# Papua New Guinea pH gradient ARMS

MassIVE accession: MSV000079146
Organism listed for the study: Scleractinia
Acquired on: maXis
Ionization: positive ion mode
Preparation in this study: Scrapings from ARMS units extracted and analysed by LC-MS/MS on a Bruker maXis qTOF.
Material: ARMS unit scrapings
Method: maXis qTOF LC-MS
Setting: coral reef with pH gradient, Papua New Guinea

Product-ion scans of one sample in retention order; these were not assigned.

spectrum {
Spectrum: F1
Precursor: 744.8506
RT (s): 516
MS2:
    158.964[131]
    182.895[137]
    226.952[122]
    255.256[146]
    265.960[103]
    308.944[115]
    336.919[131]
    362.919[115]
    380.234[103]
    382.204[165]
    385.236[1000]
    386.239[283]
    387.263[206]
    401.950[209]
    404.919[280]
    405.909[146]
    440.873[122]
    453.172[137]
    456.836[150]
    472.894[274]
    476.899[109]
    484.886[146]
    491.910[165]
    502.872[122]
    517.106[150]
    540.887[408]
    542.894[131]
    543.001[143]
    579.838[134]
    596.820[122]
    608.888[296]
    620.454[131]
    634.904[112]
    650.869[140]
    674.363[174]
    742.456[128]
}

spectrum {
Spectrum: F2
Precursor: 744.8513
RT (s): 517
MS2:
    184.072[82]
    200.952[262]
    202.968[104]
    226.951[222]
    265.950[76]
    270.980[108]
    294.928[66]
    320.253[99]
    336.922[309]
    337.017[93]
    338.864[63]
    359.200[93]
    362.917[74]
    376.702[70]
    380.268[76]
    381.306[137]
    385.232[1000]
    386.238[184]
    387.237[112]
    389.235[110]
    404.918[142]
    424.865[89]
    430.921[85]
    447.886[76]
    451.199[66]
    462.895[61]
    471.334[78]
    472.890[108]
    489.228[76]
    498.933[135]
    513.936[70]
    515.865[78]
    577.175[76]
    604.862[89]
    609.904[76]
    742.562[66]
}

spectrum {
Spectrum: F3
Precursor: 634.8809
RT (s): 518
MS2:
    124.869[81]
    158.969[94]
    159.135[50]
    224.933[113]
    226.955[1000]
    249.178[162]
    273.109[118]
    277.136[89]
    294.875[183]
    294.935[126]
    295.018[165]
    298.017[52]
    299.128[97]
    316.886[94]
    347.886[105]
    355.210[89]
    358.311[71]
    362.931[212]
    365.870[105]
    366.887[157]
    385.245[167]
    407.290[123]
    419.188[128]
    430.930[110]
    445.406[92]
    461.176[149]
    483.283[144]
    485.284[110]
    492.210[134]
    535.850[86]
    575.318[60]
    631.440[113]
    632.453[97]
    633.315[147]
}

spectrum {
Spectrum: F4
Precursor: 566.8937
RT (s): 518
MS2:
    104.115[266]
    158.968[615]
    158.994[96]
    159.032[115]
    176.974[271]
    200.946[220]
    201.084[252]
    216.923[202]
    219.056[202]
    226.950[1000]
    228.954[220]
    228.987[174]
    232.906[156]
    235.165[216]
    294.941[417]
    297.859[206]
    299.055[183]
    311.134[261]
    340.924[119]
    361.245[124]
    378.978[124]
    381.294[142]
    384.214[174]
    385.229[151]
    401.271[142]
    424.924[206]
    465.245[83]
    481.124[106]
    565.138[216]
    565.285[656]
}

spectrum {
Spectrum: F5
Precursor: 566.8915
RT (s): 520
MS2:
    104.107[120]
    137.055[79]
    158.966[427]
    159.062[31]
    179.067[83]
    184.898[81]
    194.102[39]
    203.971[89]
    220.042[79]
    226.914[112]
    226.952[1000]
    227.947[62]
    243.938[81]
    245.115[73]
    252.915[102]
    287.010[79]
    303.925[70]
    337.106[96]
    363.128[77]
    385.254[73]
    395.216[66]
    505.318[75]
    563.287[68]
    565.284[93]
    565.320[139]
    565.373[83]
}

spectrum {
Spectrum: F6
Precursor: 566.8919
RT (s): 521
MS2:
    157.106[67]
    158.967[395]
    167.016[90]
    200.955[121]
    211.092[63]
    221.133[97]
    222.188[85]
    226.950[1000]
    227.956[87]
    228.955[103]
    298.915[83]
    364.066[31]
    364.267[52]
    385.254[60]
    386.251[105]
    392.468[38]
    421.217[63]
    433.249[51]
    499.239[72]
    521.039[81]
    548.288[76]
    564.294[99]
    565.292[76]
    565.370[119]
}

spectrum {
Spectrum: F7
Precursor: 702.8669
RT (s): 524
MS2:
    158.965[196]
    200.956[152]
    226.953[1000]
    227.947[173]
    229.784[80]
    290.104[152]
    294.943[173]
    297.102[128]
    298.916[116]
    334.288[89]
    339.109[140]
    353.927[83]
    360.207[98]
    362.848[182]
    362.928[417]
    365.948[122]
    378.898[143]
    379.235[155]
    381.922[95]
    385.231[277]
    412.214[173]
    429.277[146]
    430.917[250]
    430.973[86]
    436.170[170]
    477.227[113]
    497.205[110]
    566.485[134]
    598.413[137]
    636.411[104]
    649.831[140]
    659.285[214]
    660.299[128]
    667.858[74]
    677.293[98]
    699.421[101]
}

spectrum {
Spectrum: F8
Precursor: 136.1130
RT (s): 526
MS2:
    92.064[99]
    93.059[111]
    94.052[180]
    94.070[142]
    103.054[53]
    104.048[91]
    106.065[144]
    107.067[268]
    120.082[433]
    121.088[1000]
    121.858[46]
    122.012[53]
    122.087[190]
    134.096[235]
    136.109[587]
}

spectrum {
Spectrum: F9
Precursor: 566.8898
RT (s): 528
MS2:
    77.970[64]
    90.971[59]
    104.107[142]
    158.963[487]
    170.077[78]
    183.121[121]
    226.952[1000]
    227.948[99]
    230.782[38]
    235.129[156]
    262.183[128]
    292.913[78]
    294.937[106]
    311.240[95]
    343.225[90]
    353.181[83]
    361.196[125]
    362.919[113]
    391.139[92]
    430.914[116]
    486.390[163]
    565.333[38]
    565.371[97]
}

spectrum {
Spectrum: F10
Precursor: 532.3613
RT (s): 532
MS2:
    173.020[232]
    199.029[396]
    200.952[281]
    208.130[281]
    226.953[1000]
    242.969[244]
    243.932[329]
    262.925[195]
    325.166[305]
    326.920[232]
    329.895[201]
    330.919[238]
    347.229[439]
    349.275[238]
    352.893[207]
    363.916[177]
    367.337[317]
    397.294[207]
    398.891[219]
    455.302[311]
    465.233[238]
    473.299[305]
    473.398[98]
    477.338[281]
    529.145[140]
    529.351[262]
    530.313[201]
    530.412[244]
}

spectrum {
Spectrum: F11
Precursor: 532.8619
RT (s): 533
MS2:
    141.094[414]
    144.083[560]
    158.956[310]
    173.074[354]
    174.954[560]
    200.947[457]
    226.944[871]
    226.973[362]
    227.964[465]
    228.000[285]
    228.042[285]
    231.902[578]
    262.924[569]
    294.936[276]
    327.935[414]
    329.248[379]
    330.900[198]
    342.284[155]
    362.926[354]
    363.927[612]
    369.289[241]
    399.244[500]
    417.010[465]
    463.418[483]
    473.281[250]
    473.315[328]
    475.352[336]
    475.457[448]
    490.810[440]
    499.285[267]
    529.414[138]
    530.413[250]
    531.330[354]
    532.857[1000]
}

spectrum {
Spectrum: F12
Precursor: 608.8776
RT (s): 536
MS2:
    104.107[125]
    132.983[96]
    135.006[116]
    151.039[84]
    172.960[146]
    173.080[159]
    200.954[1000]
    226.950[153]
    235.126[59]
    235.245[123]
    257.107[98]
    269.945[75]
    310.932[116]
    320.864[64]
    336.931[262]
    341.307[77]
    363.913[75]
    378.894[93]
    387.805[84]
    402.977[112]
    406.869[82]
    437.246[98]
    449.309[116]
    468.192[100]
    514.874[134]
    517.858[84]
    546.216[162]
    547.270[123]
    548.269[114]
    583.521[107]
    605.350[128]
    605.521[102]
    606.403[107]
    606.457[96]
    607.293[483]
    607.374[102]
}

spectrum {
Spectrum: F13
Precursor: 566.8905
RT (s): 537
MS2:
    90.974[114]
    133.104[114]
    148.127[179]
    153.046[62]
    157.108[141]
    158.963[862]
    206.845[194]
    217.093[176]
    226.952[1000]
    234.135[91]
    241.167[123]
    277.193[135]
    291.892[103]
    292.865[138]
    301.220[138]
    327.337[141]
    349.234[188]
    382.119[126]
    388.192[164]
    417.315[164]
    429.127[103]
    439.237[88]
    455.221[59]
    459.332[109]
    501.369[106]
    507.246[129]
    549.214[152]
    564.254[152]
    564.651[141]
    565.370[88]
}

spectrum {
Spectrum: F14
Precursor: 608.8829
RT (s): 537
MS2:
    129.986[140]
    200.951[1000]
    201.005[188]
    202.917[107]
    202.958[167]
    203.152[86]
    207.995[158]
    226.945[140]
    235.135[131]
    239.975[176]
    255.234[140]
    269.098[119]
    269.958[62]
    270.983[190]
    280.146[196]
    311.942[196]
    329.245[143]
    336.930[211]
    336.967[110]
    337.928[113]
    378.906[155]
    434.233[122]
    454.351[92]
    461.223[86]
    469.108[89]
    494.269[104]
    507.327[74]
    515.342[101]
    515.898[116]
    540.231[134]
    544.471[51]
    547.243[131]
    582.880[119]
    607.296[414]
}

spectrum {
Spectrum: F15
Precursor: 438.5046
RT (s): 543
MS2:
    155.012[209]
    174.952[178]
    214.249[174]
    242.287[156]
    243.288[143]
    325.033[171]
    368.249[190]
    382.177[146]
    435.021[106]
    436.430[56]
    438.503[1000]
}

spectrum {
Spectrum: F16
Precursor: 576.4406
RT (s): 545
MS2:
    98.984[207]
    123.114[116]
    142.015[100]
    155.010[94]
    199.052[103]
    200.949[102]
    216.925[98]
    226.957[116]
    239.979[76]
    281.200[98]
    293.292[81]
    329.314[113]
    337.358[74]
    362.726[92]
    378.405[87]
    404.424[1000]
    404.478[105]
    405.428[500]
    405.469[113]
    406.433[78]
    419.412[98]
    422.433[618]
    423.433[352]
    424.424[92]
    457.075[87]
    469.316[78]
    502.390[207]
    503.408[197]
    503.547[70]
    504.423[78]
    509.154[87]
    515.569[81]
    542.310[85]
    558.425[295]
    559.419[125]
    560.431[79]
}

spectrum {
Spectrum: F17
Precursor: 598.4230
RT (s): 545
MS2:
    104.105[47]
    109.027[46]
    120.970[45]
    146.025[59]
    176.995[126]
    179.141[51]
    181.096[49]
    185.131[51]
    195.004[120]
    223.114[43]
    226.949[152]
    261.150[53]
    270.979[48]
    283.213[57]
    289.196[41]
    300.903[57]
    320.169[51]
    329.246[49]
    331.216[60]
    336.934[49]
    349.194[39]
    375.272[53]
    442.103[40]
    475.420[44]
    485.224[38]
    507.377[38]
    518.333[36]
    537.367[70]
    538.387[79]
    543.354[39]
    553.369[49]
    555.379[1000]
    556.378[251]
    557.395[166]
    581.392[59]
    598.424[98]
}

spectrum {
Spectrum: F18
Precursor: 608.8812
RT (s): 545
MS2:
    158.964[136]
    197.975[106]
    200.951[1000]
    201.960[115]
    226.950[130]
    230.922[176]
    243.938[318]
    265.957[136]
    267.059[127]
    268.942[82]
    270.996[182]
    310.923[170]
    336.929[318]
    337.929[94]
    339.703[73]
    343.889[55]
    356.965[121]
    402.892[161]
    440.243[121]
    478.879[115]
    514.891[67]
    535.864[94]
    538.309[91]
    547.285[121]
    548.282[52]
    549.751[48]
    553.565[73]
    602.000[64]
    607.300[124]
}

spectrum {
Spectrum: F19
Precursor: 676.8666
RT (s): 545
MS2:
    194.885[75]
    200.951[1000]
    201.960[119]
    226.887[99]
    226.954[266]
    242.926[84]
    265.956[93]
    268.939[131]
    280.893[116]
    308.871[146]
    310.921[173]
    336.929[212]
    336.962[167]
    337.365[48]
    368.269[75]
    378.920[128]
    404.922[131]
    428.901[72]
    430.902[78]
    431.915[104]
    446.914[218]
    447.956[140]
    465.207[137]
    470.286[72]
    472.975[107]
    473.252[215]
    508.063[102]
    514.905[134]
    517.179[102]
    530.250[170]
    582.886[87]
    602.464[51]
    607.304[104]
    609.233[81]
    615.448[119]
    617.168[116]
}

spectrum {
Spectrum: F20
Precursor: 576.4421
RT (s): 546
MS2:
    90.973[64]
    98.983[78]
    111.121[103]
    142.023[65]
    155.009[169]
    157.011[64]
    158.967[83]
    198.043[61]
    206.188[54]
    207.107[76]
    216.928[81]
    226.950[114]
    239.961[83]
    277.873[62]
    278.281[92]
    327.864[67]
    366.915[60]
    371.132[65]
    378.925[64]
    404.425[1000]
    404.475[68]
    405.430[431]
    406.437[57]
    413.216[58]
    417.410[58]
    422.436[468]
    423.440[247]
    438.492[56]
    502.403[115]
    502.463[58]
    503.398[76]
    558.426[190]
    559.431[115]
    569.102[64]
    574.523[57]
    576.437[251]
}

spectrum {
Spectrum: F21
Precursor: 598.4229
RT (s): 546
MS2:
    106.963[67]
    107.972[76]
    120.964[86]
    145.998[136]
    158.963[108]
    175.100[73]
    176.992[397]
    185.123[74]
    195.004[231]
    200.955[80]
    216.944[72]
    220.036[69]
    226.950[142]
    227.951[56]
    243.940[56]
    248.162[74]
    294.862[79]
    352.908[77]
    362.922[107]
    445.429[57]
    475.414[62]
    476.410[56]
    482.821[72]
    523.244[56]
    537.369[195]
    539.374[94]
    540.404[74]
    541.528[62]
    555.377[1000]
    556.385[429]
    556.494[65]
    557.392[397]
    557.437[74]
    558.426[81]
    580.420[73]
    598.422[219]
}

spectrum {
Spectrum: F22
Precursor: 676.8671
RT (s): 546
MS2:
    135.003[114]
    174.963[60]
    184.076[90]
    189.086[107]
    196.924[95]
    200.954[1000]
    200.993[88]
    218.101[117]
    226.952[331]
    227.962[145]
    264.930[124]
    265.968[219]
    267.170[88]
    268.936[90]
    279.202[105]
    304.192[105]
    309.169[86]
    310.921[98]
    320.868[100]
    336.926[338]
    352.912[119]
    367.358[67]
    381.090[64]
    385.387[112]
    396.741[69]
    398.780[71]
    404.918[141]
    472.919[88]
    511.403[88]
    514.883[100]
    514.914[83]
    534.852[88]
    549.677[67]
    571.265[152]
    576.394[83]
    642.440[117]
}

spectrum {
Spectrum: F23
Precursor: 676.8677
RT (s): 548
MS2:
    200.955[1000]
    201.952[156]
    202.957[115]
    226.950[313]
    239.071[113]
    250.116[136]
    265.966[118]
    266.975[67]
    268.956[105]
    269.991[108]
    270.973[146]
    336.929[382]
    337.103[92]
    338.815[74]
    339.072[79]
    340.132[62]
    362.932[77]
    363.937[146]
    368.897[151]
    378.894[120]
    378.920[123]
    393.300[167]
    404.915[185]
    405.917[123]
    439.510[123]
    543.230[62]
    550.719[85]
    557.822[133]
    574.843[110]
    605.218[105]
    607.551[95]
    633.297[72]
    644.879[82]
    653.901[69]
    673.439[105]
    675.321[64]
}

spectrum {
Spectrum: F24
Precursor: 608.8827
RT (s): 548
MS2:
    135.004[134]
    158.965[141]
    174.945[104]
    197.976[104]
    200.953[1000]
    201.958[118]
    226.947[67]
    239.961[61]
    242.936[102]
    265.965[110]
    268.941[141]
    270.980[86]
    276.191[79]
    310.929[92]
    336.928[183]
    337.929[90]
    338.878[73]
    340.209[65]
    365.308[51]
    366.893[98]
    367.274[92]
    373.248[47]
    380.915[79]
    435.721[53]
    438.496[92]
    442.230[53]
    446.913[94]
    449.698[65]
    450.838[57]
    465.015[35]
    511.358[79]
    581.053[69]
    587.205[55]
    604.328[47]
    607.310[98]
}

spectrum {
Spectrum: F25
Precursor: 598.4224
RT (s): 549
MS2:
    145.106[130]
    145.998[291]
    159.117[171]
    176.935[130]
    176.997[508]
    200.953[318]
    215.987[137]
    220.089[174]
    226.866[161]
    226.950[201]
    238.919[137]
    259.176[144]
    261.105[134]
    263.118[421]
    283.112[134]
    303.204[151]
    306.153[157]
    437.280[144]
    457.445[164]
    477.426[207]
    518.479[181]
    521.856[181]
    537.376[154]
    538.382[161]
    555.267[204]
    555.380[1000]
    556.383[344]
    556.501[181]
    557.393[759]
    558.380[324]
    558.413[264]
    559.514[167]
    567.285[187]
    595.367[141]
    596.660[201]
    598.427[294]
}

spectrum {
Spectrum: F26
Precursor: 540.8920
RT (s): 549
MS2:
    158.961[108]
    183.060[125]
    197.976[89]
    200.953[1000]
    201.966[79]
    226.956[115]
    268.939[77]
    269.870[156]
    269.942[108]
    321.163[70]
    336.920[91]
    345.189[120]
    360.342[137]
    383.400[96]
    385.164[142]
    386.336[118]
    398.399[87]
    439.847[75]
    471.362[103]
    496.348[77]
    498.300[50]
    508.499[147]
    538.584[115]
    538.864[120]
    539.238[118]
}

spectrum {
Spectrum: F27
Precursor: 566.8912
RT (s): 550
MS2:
    105.068[83]
    107.083[59]
    109.106[64]
    119.089[90]
    134.106[63]
    145.104[77]
    158.108[59]
    158.964[290]
    160.116[69]
    171.117[69]
    172.963[62]
    173.132[63]
    175.147[71]
    181.094[64]
    190.133[69]
    192.095[66]
    203.139[59]
    209.135[71]
    210.136[78]
    211.156[63]
    217.156[130]
    220.175[74]
    226.952[1000]
    227.962[64]
    246.197[61]
    253.204[77]
    257.849[59]
    260.148[71]
    265.193[71]
    269.184[71]
    282.200[63]
    283.216[68]
    294.948[101]
    316.264[64]
    337.246[61]
    443.331[67]
}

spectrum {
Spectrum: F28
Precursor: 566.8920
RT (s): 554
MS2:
    90.976[69]
    104.104[91]
    105.067[54]
    135.121[65]
    137.099[87]
    158.961[176]
    171.129[49]
    173.135[117]
    195.093[54]
    223.143[73]
    226.952[1000]
    227.183[69]
    228.962[60]
    233.116[64]
    235.128[56]
    242.934[60]
    249.153[80]
    269.186[72]
    283.319[63]
    294.938[200]
    312.244[76]
    316.079[64]
    325.079[80]
    349.204[76]
    351.271[53]
    394.303[84]
    397.187[57]
    397.338[87]
    414.283[68]
    462.326[76]
    474.363[75]
    476.359[65]
    496.270[63]
    496.323[53]
    563.823[88]
    565.322[60]
}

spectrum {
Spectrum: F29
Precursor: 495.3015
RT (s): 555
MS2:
    158.963[301]
    200.961[117]
    217.132[88]
    220.931[75]
    225.208[48]
    226.951[328]
    249.160[96]
    255.132[73]
    301.183[54]
    336.949[83]
    362.923[102]
    392.995[46]
    394.306[136]
    394.373[38]
    425.097[73]
    425.310[38]
    426.354[77]
    438.241[106]
    451.117[92]
    477.339[61]
    492.436[96]
    495.299[1000]
}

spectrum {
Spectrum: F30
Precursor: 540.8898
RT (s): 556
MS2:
    129.991[74]
    140.145[95]
    158.964[459]
    173.072[54]
    180.783[318]
    191.047[149]
    199.184[50]
    200.953[1000]
    201.107[50]
    202.965[99]
    203.133[54]
    226.948[128]
    253.881[110]
    256.204[61]
    270.972[135]
    284.977[119]
    285.124[97]
    310.927[106]
    321.162[99]
    336.928[104]
    354.060[131]
    401.319[74]
    441.228[99]
    485.306[83]
    539.329[79]
}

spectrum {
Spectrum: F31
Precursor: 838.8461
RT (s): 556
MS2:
    158.956[108]
    200.957[155]
    217.111[177]
    224.113[149]
    226.954[542]
    227.961[146]
    277.139[99]
    294.939[300]
    319.150[111]
    336.930[142]
    360.314[115]
    362.928[718]
    378.892[115]
    394.289[118]
    430.203[121]
    430.916[1000]
    431.901[115]
    432.845[173]
    432.932[170]
    439.236[164]
    498.903[334]
    499.931[139]
    566.866[108]
    566.899[316]
    566.937[192]
    567.909[146]
    574.454[115]
    589.302[102]
    635.891[130]
    667.872[142]
    693.420[105]
    704.881[136]
    713.504[105]
    756.556[102]
    770.827[142]
    836.801[105]
}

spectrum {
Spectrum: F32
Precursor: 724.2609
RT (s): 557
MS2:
    184.076[73]
    184.886[56]
    200.953[85]
    221.110[67]
    226.947[148]
    227.957[52]
    279.200[64]
    294.938[62]
    313.046[53]
    328.893[59]
    336.921[60]
    353.927[51]
    393.297[55]
    430.916[59]
    449.273[51]
    451.247[53]
    500.900[92]
    519.237[116]
    521.148[56]
    608.896[65]
    609.869[66]
    667.215[69]
    678.536[51]
    682.918[51]
    683.227[1000]
    683.475[52]
    684.235[478]
    685.226[466]
    686.212[163]
    686.243[184]
    687.220[53]
    688.555[62]
    704.434[69]
    721.478[69]
    722.305[59]
    724.253[56]
}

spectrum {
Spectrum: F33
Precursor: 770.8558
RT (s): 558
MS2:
    105.106[85]
    129.990[128]
    150.124[116]
    158.966[128]
    184.083[105]
    226.951[1000]
    227.951[105]
    228.959[134]
    240.165[128]
    294.935[195]
    336.925[125]
    343.254[121]
    360.319[110]
    362.927[631]
    362.974[92]
    363.925[98]
    413.254[369]
    413.308[119]
    421.892[121]
    430.912[392]
    431.263[96]
    431.908[98]
    432.939[85]
    434.485[105]
    441.285[83]
    498.901[107]
    499.013[96]
    499.906[116]
    501.194[87]
    506.429[98]
    524.867[83]
    529.390[94]
    622.441[96]
    634.856[81]
    710.448[96]
    711.477[96]
}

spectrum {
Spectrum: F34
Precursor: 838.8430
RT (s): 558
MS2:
    226.951[360]
    294.941[267]
    342.887[111]
    362.926[444]
    363.938[78]
    364.960[109]
    397.896[93]
    430.913[1000]
    431.052[84]
    432.823[109]
    432.913[102]
    441.281[102]
    451.380[149]
    469.313[116]
    498.899[216]
    501.372[118]
    501.457[140]
    514.888[96]
    545.389[102]
    566.887[182]
    567.893[71]
    584.873[113]
    592.876[76]
    619.297[107]
    634.882[71]
    637.878[67]
    663.247[93]
    678.868[84]
    702.851[84]
    702.887[80]
    706.464[98]
    718.843[89]
    757.484[116]
    762.488[69]
    780.541[138]
    836.591[87]
}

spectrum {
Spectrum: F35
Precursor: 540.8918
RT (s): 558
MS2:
    90.972[91]
    93.070[107]
    132.959[141]
    135.116[170]
    137.134[112]
    200.950[1000]
    202.956[99]
    226.949[480]
    233.091[63]
    242.934[191]
    252.863[89]
    268.937[125]
    282.348[175]
    294.932[110]
    336.934[146]
    347.216[84]
    402.083[104]
    403.314[112]
    407.180[191]
    410.116[60]
    435.248[185]
    453.340[133]
    473.305[78]
    482.822[73]
    485.142[84]
    485.353[76]
    497.276[138]
    504.331[149]
    534.577[42]
    538.343[73]
    539.281[50]
}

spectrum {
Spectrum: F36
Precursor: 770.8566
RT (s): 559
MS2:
    158.962[441]
    184.071[136]
    220.818[124]
    226.952[1000]
    273.184[213]
    278.945[145]
    294.938[438]
    362.860[169]
    362.924[660]
    363.840[77]
    363.916[121]
    375.934[115]
    380.917[109]
    403.346[145]
    426.245[151]
    430.907[523]
    433.300[172]
    438.498[104]
    451.238[101]
    491.957[124]
    497.206[86]
    498.832[107]
    498.897[95]
    524.289[104]
    559.348[148]
    566.861[118]
    569.432[86]
    582.879[124]
    585.482[101]
    588.500[98]
    610.470[83]
    612.862[133]
    702.394[118]
    729.449[127]
    731.826[98]
    768.453[92]
}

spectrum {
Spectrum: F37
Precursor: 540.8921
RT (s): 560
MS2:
    135.005[105]
    158.958[156]
    163.945[143]
    200.952[1000]
    201.960[82]
    202.951[102]
    203.135[82]
    226.950[219]
    238.937[110]
    265.963[77]
    270.981[148]
    290.933[117]
    296.044[43]
    317.900[107]
    325.144[122]
    333.243[110]
    336.922[212]
    395.915[125]
    411.214[110]
    437.228[140]
    485.424[120]
    538.579[112]
}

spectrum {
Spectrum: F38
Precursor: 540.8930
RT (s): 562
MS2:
    62.041[111]
    132.980[156]
    135.001[205]
    158.966[410]
    172.094[130]
    184.895[130]
    194.052[160]
    200.951[1000]
    201.955[231]
    202.957[153]
    211.263[68]
    226.953[212]
    227.952[160]
    242.055[88]
    242.932[130]
    264.839[169]
    266.965[169]
    273.014[179]
    275.126[117]
    310.935[153]
    336.927[127]
    350.165[153]
    353.203[75]
    360.878[114]
    370.207[169]
    383.887[98]
    403.092[147]
    431.232[143]
    452.254[130]
    456.755[85]
    477.269[124]
    489.851[124]
    508.822[124]
    525.417[169]
    538.595[98]
    539.344[114]
}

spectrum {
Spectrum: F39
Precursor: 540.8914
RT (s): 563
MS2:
    126.068[146]
    129.986[84]
    135.012[96]
    174.957[135]
    200.952[1000]
    201.950[82]
    226.952[443]
    266.991[126]
    268.965[73]
    269.118[119]
    269.958[112]
    309.165[121]
    310.921[64]
    329.205[91]
    336.942[39]
    413.284[110]
    458.122[84]
    474.426[78]
    475.306[114]
    538.216[87]
}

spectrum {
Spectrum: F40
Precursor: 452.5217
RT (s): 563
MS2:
    124.938[90]
    158.964[89]
    172.873[117]
    200.954[149]
    226.953[111]
    230.057[62]
    230.931[82]
    242.281[84]
    327.194[74]
    371.162[74]
    381.151[67]
    385.167[79]
    387.174[47]
    411.325[69]
    414.848[79]
    431.170[75]
    449.967[35]
    450.495[69]
    452.516[1000]
}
